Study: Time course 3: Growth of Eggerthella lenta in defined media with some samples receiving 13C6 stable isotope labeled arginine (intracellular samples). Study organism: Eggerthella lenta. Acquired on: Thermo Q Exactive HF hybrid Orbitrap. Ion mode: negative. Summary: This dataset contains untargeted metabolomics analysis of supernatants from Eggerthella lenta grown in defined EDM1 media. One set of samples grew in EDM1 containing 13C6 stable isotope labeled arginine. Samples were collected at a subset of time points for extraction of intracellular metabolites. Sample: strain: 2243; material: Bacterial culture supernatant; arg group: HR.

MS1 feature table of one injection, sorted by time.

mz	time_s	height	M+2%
293.099	522	8.1e4	-
209.042	522	7.4e4	-
157.931	522	6.3e4	-
91.019	522	5.7e4	-
369.000	522	5.6e4	-
370.004	522	5.2e4	-
349.018	522	4.5e4	-
249.942	522	4.4e4	-
245.026	522	4.3e4	-
267.008	522	4.1e4	-
267.953	522	3.5e4	-
350.023	522	3.4e4	-
243.977	522	3.4e4	-
184.971	522	3.3e4	-
359.045	522	2.8e4	-
181.976	522	2.4e4	-
171.911	522	2.4e4	-
203.104	522	2.4e4	-
210.045	522	2.4e4	-
141.031	522	2.2e4	-
98.949	522	2.1e4	-
284.980	522	2.1e4	-
207.051	522	2.0e4	-
131.091	522	1.9e4	-
100.041	522	1.7e4	-
196.976	522	1.6e4	-
98.954	522	1.4e4	-
247.969	522	1.4e4	-
84.939	522	1.3e4	-
144.046	523	2.2e4	-
212.132	523	1.6e4	-
101.024	523	1.5e4	-
258.081	523	1.4e4	-
326.159	524	2.0e5	-
90.988	525	5.7e4	-
281.034	525	2.1e4	-
216.027	526	1.1e5	-
294.102	526	9.9e4	-
90.988	526	6.2e4	-
363.229	526	4.6e4	-
